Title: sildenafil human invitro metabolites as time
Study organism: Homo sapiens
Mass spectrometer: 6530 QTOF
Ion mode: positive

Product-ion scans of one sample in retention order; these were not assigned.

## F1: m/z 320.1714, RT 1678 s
100.0491 100
101.0567 22
121.0685 4
125.0723 7
126.1157 3
128.9437 17
131.0810 12
131.1103 6
158.0731 19
186.9112 8
190.1260 4
202.9099 20
206.1102 5
216.9277 9
220.9265 28
223.9012 3
238.8502 3
241.0591 10
241.1057 3
244.8800 6
252.3056 3
276.1292 5

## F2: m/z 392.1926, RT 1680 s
100.0465 100
111.0107 12
112.9877 15
133.0678 4
133.1228 3
135.1155 20
137.8167 3
149.0249 18
153.9164 4
155.0316 8
197.8610 3
204.0996 21
215.9567 4
229.0840 6
248.8816 7
248.9529 5
257.7742 3
284.1684 2
293.1267 3
301.2920 29
339.6691 3
384.8867 3

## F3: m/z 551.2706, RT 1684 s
100.0487 100
100.1286 9
101.0459 64
102.1246 14
103.9298 9
131.9678 12
140.0692 12
149.0205 13
163.1094 41
214.9104 13
252.1599 10
298.9369 46
301.1750 9
334.7929 17
348.8575 21
350.0297 23
362.9489 10
379.1907 8
493.2238 13
493.2967 8
496.8872 12
504.0611 9

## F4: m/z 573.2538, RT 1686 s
104.0519 1
106.9047 1
163.1126 1
171.1068 3
202.8929 1
271.1108 4
271.6975 1
292.0580 1
306.1293 2
343.1358 23
344.1336 5
361.0931 2
425.7529 1
430.2207 1
475.2246 1
485.1923 3
501.2268 13
502.2359 7
503.1593 1
545.2572 2
567.2585 1
573.2511 100

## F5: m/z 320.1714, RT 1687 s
100.0496 100
103.0388 54
108.8934 6
113.8622 15
122.0237 7
124.9199 17
125.0567 85
125.1228 10
130.8817 8
145.0186 9
146.0340 30
154.8927 15
176.1031 12
186.0209 7
202.9173 33
205.0985 7
290.2512 5
303.0484 6

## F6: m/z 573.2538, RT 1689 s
100.0463 1
163.0682 1
182.0929 1
214.1533 4
219.1042 1
253.1016 1
269.1340 1
271.1075 10
272.1185 3
275.1208 1
297.1223 2
343.1361 27
343.2540 1
344.1318 7
345.1481 1
457.1940 1
485.2024 4
501.2296 12
502.2279 2
529.2317 1
567.0486 1
573.2520 100

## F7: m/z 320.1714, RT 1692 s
100.0474 100
100.1157 4
101.0579 6
115.0153 7
116.0699 5
123.0941 4
128.8664 4
140.9208 5
142.0383 7
145.0231 14
149.0230 6
150.9567 12
153.0597 9
156.9486 6
161.0179 14
164.9273 9
171.0043 7
171.0607 7
202.9033 10
203.1657 10
228.8826 10
228.9359 4

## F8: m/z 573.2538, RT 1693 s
101.0580 2
154.0600 1
188.9230 1
253.1048 4
255.0968 1
271.1135 7
325.1120 3
337.1842 1
343.1378 36
344.1404 7
388.1708 1
454.2538 1
485.1896 4
501.2263 16
502.2259 4
502.4433 1
573.2501 100

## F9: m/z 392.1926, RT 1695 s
100.0446 100
101.0490 39
123.0570 27
125.0576 25
126.0491 14
131.0840 23
140.0610 9
167.0359 11
178.1322 11
178.1667 4
181.0567 11
184.0741 4
192.8600 7
196.9656 4
208.9358 10
209.0915 15
235.2366 5
236.7494 6
251.8136 5
310.8311 13
314.2521 7
352.1367 6

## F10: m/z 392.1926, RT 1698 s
100.0470 100
100.8841 11
101.0475 21
105.0691 22
131.1065 20
136.0755 9
142.9303 19
156.0433 34
175.0283 11
175.1445 55
199.8696 11
207.8302 16
222.1452 14
227.0645 10
231.9097 25
232.8681 29
249.0876 9
258.8439 25
278.9832 43
292.8410 26
315.8714 32
330.7275 26

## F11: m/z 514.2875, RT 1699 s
117.0525 30
120.0820 36
133.0957 100
149.0653 54
152.9788 17
163.0344 29
187.0838 25
213.0760 37
215.1315 70
226.1889 20
259.1757 8
271.1150 9
308.8722 32
356.8373 47
362.8477 21
370.7947 16
372.9526 9
405.1997 20
425.1775 8
429.2111 39
437.0574 13
506.6799 28

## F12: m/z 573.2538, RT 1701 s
133.0903 1
157.0847 2
167.1059 2
213.0981 2
229.0469 2
245.1064 2
253.1043 1
271.1230 1
315.1349 1
325.1170 2
343.1378 29
344.1340 5
345.1317 3
356.7935 2
388.8556 2
413.1822 2
485.1888 4
486.2099 1
487.2018 1
501.2318 14
502.2416 2
573.2511 100
